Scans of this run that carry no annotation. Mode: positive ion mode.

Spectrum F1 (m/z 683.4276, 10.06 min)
259.084/9, 298.896/8, 309.892/9, 327.230/25, 327.301/7, 328.229/12, 338.964/8, 342.837/7, 343.210/7, 356.175/8, 371.887/8, 379.704/7, 380.343/15, 401.775/8, 466.332/8, 642.769/8, 656.147/9, 683.430/100

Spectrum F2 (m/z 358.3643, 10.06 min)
106.086/6, 107.966/6, 124.037/6, 129.989/7, 136.935/5, 140.137/6, 147.064/7, 157.181/6, 195.969/6, 211.960/6, 216.961/6, 290.994/8, 293.124/6, 333.810/6, 336.904/6, 340.356/14, 341.317/5, 358.367/100

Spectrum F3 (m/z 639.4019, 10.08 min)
127.034/11, 135.092/11, 199.125/11, 206.888/8, 206.923/8, 232.133/9, 253.134/8, 260.923/8, 271.154/11, 327.224/13, 339.192/8, 501.120/11, 525.854/8, 541.347/11, 553.851/8, 579.198/9, 601.864/7, 639.405/100

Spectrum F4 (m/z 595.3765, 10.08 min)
156.078/12, 225.938/12, 243.116/8, 308.118/10, 367.346/11, 393.173/12, 397.177/9, 435.290/10, 461.936/8, 509.273/9, 510.825/8, 526.282/8, 528.875/9, 530.029/13, 569.197/9, 574.036/9, 593.229/11, 595.379/100

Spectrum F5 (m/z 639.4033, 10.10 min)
135.006/8, 207.072/9, 208.006/10, 246.107/8, 297.923/9, 323.259/8, 327.226/8, 339.199/13, 343.221/8, 380.355/12, 406.292/8, 419.805/9, 425.164/12, 515.229/10, 522.310/8, 537.981/9, 554.310/8, 639.410/100

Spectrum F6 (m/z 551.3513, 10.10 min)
129.036/9, 171.069/10, 172.065/10, 205.905/10, 274.266/10, 355.004/10, 381.093/10, 443.198/9, 465.249/17, 475.838/9, 477.868/10, 479.252/10, 506.834/9, 527.032/9, 534.341/9, 538.318/10, 549.523/9, 551.353/100

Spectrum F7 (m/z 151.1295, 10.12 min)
92.056/2, 104.046/2, 106.065/1, 107.074/5, 110.010/1, 119.072/3, 120.080/12, 122.061/1, 122.094/2, 123.063/2, 133.974/2, 134.097/40, 135.104/100, 136.107/19, 147.101/1, 148.117/3, 149.135/2, 151.130/23

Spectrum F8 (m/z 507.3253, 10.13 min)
98.037/9, 217.918/12, 234.142/11, 243.125/11, 263.123/9, 268.966/9, 293.171/11, 327.219/10, 381.185/21, 421.953/12, 422.922/9, 441.089/9, 448.771/9, 463.186/9, 482.228/11, 486.275/12, 490.974/9, 507.328/100

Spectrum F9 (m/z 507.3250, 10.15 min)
198.008/5, 211.014/5, 216.888/6, 229.192/5, 243.122/7, 259.119/11, 279.173/5, 343.198/5, 369.385/5, 371.143/5, 421.213/12, 422.228/6, 423.852/6, 443.160/5, 444.922/5, 467.191/5, 487.267/5, 507.329/100

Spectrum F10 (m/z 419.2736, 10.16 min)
123.121/11, 177.053/11, 188.127/9, 199.091/10, 243.876/10, 258.917/10, 293.133/17, 294.826/10, 332.136/11, 346.158/15, 346.428/10, 353.925/10, 368.903/10, 380.806/11, 395.177/12, 399.083/10, 408.968/15, 419.276/100

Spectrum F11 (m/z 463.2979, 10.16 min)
184.089/14, 215.092/17, 285.914/13, 304.142/13, 337.285/13, 370.913/12, 377.860/11, 382.898/12, 387.723/13, 391.218/13, 419.206/11, 423.225/14, 423.290/14, 432.479/13, 433.270/11, 435.938/14, 443.873/12, 463.299/100

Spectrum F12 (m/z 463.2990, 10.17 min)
127.045/10, 156.073/11, 168.083/9, 171.062/11, 186.084/10, 188.063/9, 219.071/10, 230.973/13, 242.898/10, 244.128/10, 302.904/10, 337.153/9, 338.170/9, 377.190/16, 392.877/8, 431.350/10, 443.923/8, 463.301/100

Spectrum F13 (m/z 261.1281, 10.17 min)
154.941/15, 164.948/10, 166.978/13, 168.096/14, 176.957/12, 180.937/10, 198.956/10, 203.138/9, 221.947/13, 222.199/13, 237.038/13, 238.935/9, 246.985/10, 258.847/11, 259.277/5, 261.130/100

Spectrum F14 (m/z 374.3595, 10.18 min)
118.090/17, 136.063/13, 151.115/17, 207.106/16, 208.871/16, 247.057/14, 263.889/13, 271.239/13, 283.958/15, 290.705/14, 313.215/20, 319.168/14, 326.340/24, 329.345/14, 330.940/14, 338.993/18, 341.221/18, 374.364/100

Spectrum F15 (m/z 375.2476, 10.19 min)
88.084/12, 104.109/11, 127.036/14, 160.984/10, 174.948/12, 177.912/10, 184.075/11, 189.924/12, 266.969/12, 269.835/11, 269.940/12, 271.233/11, 273.980/11, 310.131/11, 319.203/10, 332.844/12, 373.266/10, 375.250/100

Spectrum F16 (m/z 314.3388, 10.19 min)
105.031/13, 147.118/10, 162.029/11, 178.911/13, 186.038/14, 194.929/9, 223.997/17, 228.184/14, 231.909/14, 232.173/12, 240.099/9, 243.224/17, 248.941/8, 270.922/12, 272.953/12, 297.182/13, 307.776/9, 314.340/100

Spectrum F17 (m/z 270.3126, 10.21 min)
105.067/9, 114.955/11, 128.945/7, 143.078/9, 149.130/8, 171.937/8, 183.015/8, 198.923/8, 201.163/7, 204.983/7, 225.146/10, 225.223/9, 229.165/8, 244.969/10, 247.054/8, 249.072/10, 261.112/7, 270.315/100

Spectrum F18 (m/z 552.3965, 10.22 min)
97.103/13, 104.111/12, 125.005/10, 128.115/15, 160.119/13, 184.074/100, 223.087/11, 309.171/10, 318.816/11, 325.887/10, 328.230/9, 370.350/10, 404.121/17, 468.125/9, 480.870/11, 509.333/10, 547.723/10, 552.398/46

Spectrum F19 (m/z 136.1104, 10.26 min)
92.054/11, 106.061/6, 108.994/6, 115.963/9, 118.066/7, 120.082/10, 121.089/31, 122.094/17, 134.098/8, 136.112/100

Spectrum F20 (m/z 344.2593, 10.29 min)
95.086/4, 105.067/4, 106.050/9, 116.064/6, 127.058/4, 138.139/6, 151.145/5, 195.953/5, 198.095/5, 202.954/5, 241.271/5, 256.075/5, 282.227/4, 294.231/5, 298.263/6, 328.230/4, 330.698/4, 344.262/100

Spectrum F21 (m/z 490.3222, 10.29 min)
173.084/7, 231.079/8, 269.172/7, 318.940/8, 339.232/8, 362.279/8, 367.310/10, 375.315/9, 380.270/7, 389.068/7, 399.131/7, 402.917/8, 407.416/9, 418.379/7, 419.173/7, 429.265/13, 447.282/33, 490.326/100

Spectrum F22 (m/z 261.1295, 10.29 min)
118.922/11, 142.971/5, 170.902/9, 175.004/11, 188.973/8, 192.886/7, 197.049/10, 218.915/8, 219.115/8, 219.953/10, 230.169/4, 233.095/13, 240.121/12, 248.959/8, 255.989/9, 259.100/7, 259.280/8, 261.131/100

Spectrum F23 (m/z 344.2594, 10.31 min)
105.035/4, 110.108/4, 144.948/4, 163.074/4, 174.983/4, 179.975/4, 223.982/5, 240.270/5, 241.264/8, 252.271/4, 255.208/5, 262.994/4, 282.073/4, 298.254/16, 304.017/4, 319.911/4, 327.235/14, 344.261/100

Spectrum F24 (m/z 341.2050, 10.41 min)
112.986/44, 120.012/46, 130.067/48, 150.131/40, 163.080/38, 175.022/38, 206.133/52, 213.874/46, 228.870/43, 258.933/42, 263.947/51, 264.264/55, 295.693/43, 298.252/95, 298.896/44, 304.684/96, 305.177/100, 318.088/39

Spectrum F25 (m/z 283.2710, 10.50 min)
101.947/15, 115.982/19, 139.109/16, 157.111/15, 160.122/14, 184.946/23, 198.936/18, 201.011/14, 223.194/15, 228.118/18, 233.904/12, 234.861/16, 240.267/100, 241.146/13, 241.273/17, 247.251/19, 251.112/17, 262.304/19

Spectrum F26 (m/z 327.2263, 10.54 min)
137.137/7, 158.935/5, 184.210/5, 199.153/9, 220.121/8, 233.223/6, 257.137/8, 257.759/9, 267.245/7, 268.278/11, 275.147/8, 285.278/6, 286.311/22, 287.308/10, 294.221/9, 306.162/7, 325.215/10, 327.228/100

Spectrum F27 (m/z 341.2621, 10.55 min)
105.030/23, 107.970/33, 118.922/21, 163.075/29, 186.921/25, 219.180/22, 229.108/24, 240.274/63, 294.238/30, 299.188/30, 299.230/23, 301.966/22, 310.267/25, 321.176/23, 327.230/51, 328.173/24, 339.196/37, 341.266/100

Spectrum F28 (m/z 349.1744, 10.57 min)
121.062/8, 212.894/5, 221.150/6, 225.020/5, 226.012/8, 241.115/8, 249.968/7, 265.086/6, 268.930/9, 271.233/7, 277.997/11, 284.811/6, 291.204/10, 296.934/9, 302.928/8, 317.130/10, 347.255/5, 349.177/100

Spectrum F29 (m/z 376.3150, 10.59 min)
156.994/9, 158.928/11, 160.903/15, 182.088/16, 182.972/9, 196.957/12, 238.966/16, 271.154/9, 275.927/13, 292.939/12, 296.859/8, 308.978/12, 342.126/15, 359.296/8, 373.124/10, 373.186/14, 374.290/10, 376.317/100

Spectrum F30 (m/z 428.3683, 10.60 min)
129.083/10, 145.104/11, 163.074/10, 216.961/10, 236.906/12, 310.067/14, 311.296/11, 320.994/12, 341.769/11, 348.952/13, 354.378/14, 361.975/13, 364.076/11, 370.921/10, 376.272/12, 409.314/10, 426.318/12, 428.370/100

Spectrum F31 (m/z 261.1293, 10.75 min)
131.003/9, 149.092/9, 181.082/10, 186.087/8, 198.962/8, 219.107/7, 219.900/6, 256.964/7, 259.087/7, 259.170/7, 259.280/15, 261.131/100

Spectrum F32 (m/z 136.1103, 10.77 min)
106.065/19, 117.953/9, 120.078/23, 121.088/100, 122.090/18, 128.020/9, 128.981/9, 130.066/9, 134.099/10, 136.111/65

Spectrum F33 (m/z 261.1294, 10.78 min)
130.996/11, 134.999/7, 197.021/11, 199.066/11, 200.988/10, 202.900/6, 203.138/13, 217.196/8, 218.162/8, 221.156/8, 238.953/10, 242.861/9, 258.280/9, 259.283/22, 261.130/100

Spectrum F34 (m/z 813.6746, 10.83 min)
184.073/100, 185.073/6, 226.953/8, 230.115/10, 284.989/8, 329.251/6, 369.213/8, 437.273/7, 636.798/7, 637.406/7, 644.000/11, 651.868/9, 656.602/7, 712.258/7, 713.743/7, 748.531/6, 810.497/7, 811.679/6

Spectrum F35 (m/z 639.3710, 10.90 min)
135.001/12, 146.060/18, 156.008/12, 198.995/13, 202.086/11, 266.283/27, 285.291/13, 329.248/10, 368.865/10, 370.825/11, 396.245/11, 438.295/100, 439.300/27, 469.857/14, 522.323/11, 550.367/11, 575.878/10, 637.394/13

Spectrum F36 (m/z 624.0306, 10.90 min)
291.940/3, 311.949/3, 331.947/4, 351.956/4, 353.953/3, 373.963/4, 393.972/8, 396.955/3, 413.974/8, 415.971/4, 455.986/6, 457.992/3, 475.995/6, 477.986/15, 540.001/14, 541.013/3, 558.018/8, 622.028/100

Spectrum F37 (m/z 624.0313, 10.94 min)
247.934/2, 269.941/2, 291.940/3, 331.958/3, 393.970/4, 413.981/3, 415.969/3, 455.984/5, 457.983/2, 475.988/4, 476.994/2, 477.986/5, 540.005/16, 541.010/3, 558.015/2, 602.020/3, 622.029/100, 624.034/5

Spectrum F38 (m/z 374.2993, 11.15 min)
101.949/7, 143.083/8, 150.978/7, 159.136/9, 176.883/6, 178.983/8, 222.015/7, 240.031/7, 302.876/6, 305.908/6, 308.213/8, 329.006/7, 330.933/9, 331.259/8, 340.251/8, 362.191/7, 371.411/7, 374.301/100

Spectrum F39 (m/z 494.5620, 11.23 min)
226.956/15, 267.160/18, 275.203/14, 284.203/17, 285.172/58, 303.177/23, 303.219/19, 380.258/14, 380.301/41, 380.336/14, 380.802/13, 381.303/19, 406.950/14, 436.274/13, 457.256/17, 471.144/13, 492.293/14, 494.564/100

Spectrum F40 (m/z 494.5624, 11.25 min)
134.997/13, 137.004/13, 243.286/17, 246.957/18, 267.166/18, 271.321/14, 274.939/16, 303.180/15, 336.141/14, 371.807/15, 378.278/13, 391.904/16, 426.170/16, 437.219/14, 446.498/17, 473.308/16, 492.562/14, 494.563/100

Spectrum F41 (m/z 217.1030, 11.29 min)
122.944/8, 132.986/7, 140.918/6, 170.110/6, 172.982/7, 174.991/9, 176.971/6, 180.090/12, 183.115/8, 197.108/4, 217.105/100

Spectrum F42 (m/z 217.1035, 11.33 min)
103.053/7, 109.100/11, 146.992/7, 149.092/8, 158.925/7, 174.107/6, 193.005/6, 195.115/8, 201.064/10, 203.107/10, 213.877/4, 214.814/3, 217.105/100

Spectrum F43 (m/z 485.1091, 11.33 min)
107.964/7, 132.087/11, 163.107/9, 190.132/8, 194.937/7, 265.959/7, 313.984/7, 327.232/7, 333.890/9, 357.826/11, 360.965/7, 401.815/7, 403.884/8, 415.052/9, 422.096/9, 446.813/9, 482.233/8, 485.113/100

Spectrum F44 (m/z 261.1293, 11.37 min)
130.964/6, 153.074/9, 158.928/8, 165.009/7, 167.014/9, 186.959/12, 191.006/12, 197.975/10, 215.922/7, 222.178/9, 235.090/10, 240.084/5, 252.947/6, 259.084/4, 259.283/7, 261.129/100

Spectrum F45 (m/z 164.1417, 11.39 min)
105.069/12, 120.080/10, 128.968/8, 132.085/9, 134.095/18, 135.102/46, 136.111/11, 142.021/9, 142.971/10, 145.049/9, 146.091/9, 146.990/11, 148.114/18, 149.121/19, 162.112/9, 164.142/100

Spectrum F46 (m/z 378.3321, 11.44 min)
98.939/12, 129.045/12, 140.920/17, 173.076/13, 203.907/11, 207.152/17, 219.009/18, 234.087/12, 251.181/16, 259.943/11, 291.880/17, 294.737/16, 313.213/12, 319.089/11, 321.847/15, 374.216/11, 376.681/15, 378.328/100

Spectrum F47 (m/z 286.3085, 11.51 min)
109.106/9, 113.127/8, 133.107/6, 147.115/6, 165.124/8, 173.126/8, 174.102/9, 195.112/8, 201.135/8, 217.108/8, 227.175/6, 245.913/8, 247.896/11, 268.301/15, 270.227/9, 284.213/7, 286.310/100

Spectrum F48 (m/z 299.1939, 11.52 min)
135.119/10, 170.949/10, 173.040/11, 180.953/9, 181.152/10, 216.844/11, 220.213/10, 228.106/11, 239.224/9, 255.232/10, 257.248/10, 258.159/13, 258.277/11, 265.125/9, 269.126/12, 279.156/12, 280.231/9, 299.195/100

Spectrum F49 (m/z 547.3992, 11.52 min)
110.979/12, 181.026/11, 245.118/12, 293.177/84, 311.185/100, 312.188/31, 329.199/33, 330.195/12, 331.233/14, 369.202/10, 374.983/11, 417.284/14, 465.738/13, 498.112/13, 501.151/11, 508.116/17, 545.377/12, 547.404/26

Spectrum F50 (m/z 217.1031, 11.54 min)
97.968/10, 107.084/10, 119.011/10, 134.946/10, 136.932/11, 147.978/11, 149.135/8, 157.017/14, 158.086/9, 165.103/13, 176.994/9, 188.057/10, 194.085/12, 217.104/100

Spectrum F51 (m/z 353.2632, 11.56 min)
112.025/12, 143.002/9, 154.958/9, 158.148/11, 184.986/10, 186.984/12, 195.997/9, 236.927/10, 252.076/9, 309.139/11, 310.148/10, 311.190/9, 312.152/11, 325.215/10, 329.203/9, 335.297/28, 341.236/9, 353.265/100

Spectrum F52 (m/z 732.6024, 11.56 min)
125.000/34, 175.082/9, 184.072/100, 226.956/9, 231.142/9, 331.255/9, 364.042/9, 387.174/8, 399.843/10, 405.193/13, 412.291/9, 445.799/8, 528.875/9, 589.554/16, 643.993/8, 693.833/9, 728.455/10, 730.580/12

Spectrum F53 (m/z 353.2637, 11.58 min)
96.088/11, 137.130/11, 139.010/14, 170.993/11, 195.006/11, 204.915/11, 221.224/12, 256.094/10, 270.080/11, 283.164/12, 290.054/10, 308.261/11, 310.158/13, 314.230/12, 330.093/11, 331.307/16, 335.291/13, 353.266/100

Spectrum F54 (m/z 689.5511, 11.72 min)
184.072/100, 306.970/8, 311.302/8, 322.905/8, 349.822/10, 364.844/12, 406.934/8, 416.919/9, 515.966/11, 560.159/8, 560.890/9, 577.670/10, 599.864/8, 605.561/8, 626.773/9, 646.751/8, 686.586/8, 689.557/26

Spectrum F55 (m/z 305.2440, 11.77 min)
107.085/18, 119.087/15, 133.101/11, 147.117/15, 149.133/21, 161.100/28, 163.146/21, 177.161/17, 207.141/23, 218.168/13, 224.173/13, 259.202/13, 259.244/14, 269.225/21, 287.233/22, 291.177/11, 300.678/12, 305.247/100

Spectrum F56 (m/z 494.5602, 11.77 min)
216.086/4, 243.280/4, 270.311/5, 270.974/4, 271.311/5, 288.917/4, 291.266/4, 298.869/6, 311.878/4, 323.846/5, 340.354/4, 344.191/4, 406.958/5, 426.310/5, 460.774/4, 464.180/4, 475.214/6, 494.565/100

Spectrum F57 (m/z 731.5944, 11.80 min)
86.096/8, 98.987/17, 107.966/10, 121.100/9, 132.997/9, 134.999/9, 184.074/100, 185.078/18, 226.945/9, 343.198/9, 349.216/9, 589.561/14, 591.569/29, 592.588/9, 646.756/8, 664.782/9, 729.026/9, 731.604/44

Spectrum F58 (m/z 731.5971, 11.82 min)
124.997/9, 137.133/6, 155.008/6, 184.073/100, 187.079/6, 267.092/6, 294.235/6, 340.817/6, 377.268/6, 557.191/8, 589.546/8, 590.560/8, 592.594/7, 598.846/6, 644.016/7, 671.624/6, 684.841/7, 731.603/22

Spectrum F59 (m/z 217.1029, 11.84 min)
112.992/7, 135.096/11, 155.013/8, 160.989/9, 174.988/7, 177.103/9, 181.795/6, 188.142/9, 193.005/9, 205.069/11, 215.092/9, 215.148/9, 217.105/100

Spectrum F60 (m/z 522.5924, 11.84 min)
184.080/8, 226.926/10, 266.283/8, 270.315/7, 318.201/8, 340.189/6, 373.170/6, 377.910/7, 436.773/6, 436.931/6, 440.922/5, 450.886/6, 460.359/9, 476.868/5, 479.209/6, 479.344/6, 520.569/7, 522.596/100

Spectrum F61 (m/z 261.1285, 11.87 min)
109.100/14, 121.095/5, 135.115/7, 155.998/8, 161.136/9, 177.166/7, 189.164/6, 191.050/6, 205.123/7, 207.129/8, 216.086/8, 241.266/9, 243.227/6, 245.102/6, 245.224/6, 259.096/6, 259.276/6, 261.130/100

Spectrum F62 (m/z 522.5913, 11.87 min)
134.997/7, 198.962/7, 270.311/10, 272.161/8, 308.160/9, 313.208/7, 337.200/9, 351.011/7, 353.738/7, 366.918/7, 385.277/15, 456.290/7, 458.167/7, 481.381/7, 491.926/10, 501.124/9, 502.140/9, 522.595/100

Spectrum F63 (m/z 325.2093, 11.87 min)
97.048/9, 124.992/7, 184.886/10, 195.112/8, 197.149/11, 231.909/7, 245.186/9, 251.238/9, 285.281/7, 286.910/13, 287.194/7, 294.870/11, 299.891/8, 303.281/6, 309.150/8, 323.212/6, 323.370/8, 325.210/100

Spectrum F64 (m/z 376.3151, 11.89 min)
133.022/7, 187.150/6, 213.170/6, 255.066/6, 264.869/6, 278.070/6, 287.096/6, 292.919/6, 319.193/15, 329.158/6, 334.178/6, 335.255/6, 335.908/6, 337.203/9, 343.099/6, 344.136/6, 365.768/8, 376.318/100

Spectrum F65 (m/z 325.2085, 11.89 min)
163.031/12, 163.150/9, 171.139/7, 218.871/13, 220.878/6, 224.886/9, 254.009/10, 259.061/9, 259.885/6, 263.233/8, 285.278/12, 286.311/10, 294.730/10, 298.109/11, 302.143/8, 312.730/9, 319.186/11, 325.212/100

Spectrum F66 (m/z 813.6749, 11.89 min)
98.983/5, 110.108/7, 184.074/100, 185.075/12, 186.095/5, 194.993/6, 264.271/6, 265.271/5, 307.291/6, 394.323/5, 423.848/5, 426.314/6, 530.524/5, 531.859/7, 674.774/6, 724.679/5, 811.659/7, 813.681/46

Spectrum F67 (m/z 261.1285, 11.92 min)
100.927/8, 107.966/11, 116.963/7, 118.946/9, 123.081/14, 133.100/9, 133.993/10, 196.957/8, 201.087/10, 203.138/7, 216.051/10, 225.884/11, 229.093/9, 233.108/7, 238.932/7, 245.224/7, 248.128/7, 261.132/100

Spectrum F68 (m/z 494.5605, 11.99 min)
135.002/4, 184.884/3, 212.241/4, 270.323/7, 272.950/3, 311.833/3, 351.190/3, 351.224/3, 387.280/5, 407.280/3, 428.169/3, 435.865/3, 436.857/3, 449.198/3, 455.199/3, 464.241/5, 490.921/3, 494.565/100

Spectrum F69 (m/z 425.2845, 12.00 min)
137.095/6, 162.947/5, 169.102/5, 203.136/6, 220.934/5, 267.854/5, 309.224/6, 313.198/5, 321.205/6, 337.193/5, 344.169/5, 369.216/9, 385.790/6, 395.197/5, 423.307/5, 423.364/5, 423.778/13, 425.285/100

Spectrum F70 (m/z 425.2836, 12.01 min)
119.087/8, 124.121/9, 135.079/8, 153.128/7, 184.078/7, 200.145/7, 235.242/7, 245.923/8, 259.097/7, 361.018/9, 369.213/8, 384.321/8, 385.997/7, 399.939/7, 422.660/6, 423.299/7, 423.356/7, 425.288/100

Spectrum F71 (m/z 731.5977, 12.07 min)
109.102/6, 183.180/6, 184.073/100, 185.077/5, 239.927/5, 308.296/6, 309.080/7, 324.893/5, 326.207/5, 394.287/5, 498.798/5, 589.555/13, 591.567/8, 592.566/6, 601.928/5, 665.480/6, 728.573/6, 731.596/38

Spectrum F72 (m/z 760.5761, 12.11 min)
184.071/100, 185.076/24, 186.087/13, 203.048/14, 226.950/12, 278.917/15, 320.086/16, 321.251/14, 518.841/12, 541.342/12, 552.503/12, 626.904/14, 644.835/12, 656.771/12, 677.999/17, 721.613/12, 758.565/18, 760.569/21

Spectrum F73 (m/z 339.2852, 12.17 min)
135.005/14, 149.058/14, 190.995/9, 207.906/8, 257.111/8, 284.929/5, 295.205/9, 296.290/7, 304.222/12, 314.916/8, 321.309/7, 337.096/20, 339.283/100

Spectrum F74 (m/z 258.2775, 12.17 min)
107.964/22, 159.139/20, 170.011/19, 181.155/25, 217.918/27, 233.904/20, 233.993/15, 245.118/17, 254.955/17, 256.263/29, 258.278/100

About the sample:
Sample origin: Fusobacterium periodonticum
Acquired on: maXis
Run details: material: biofilm extract
Dataset: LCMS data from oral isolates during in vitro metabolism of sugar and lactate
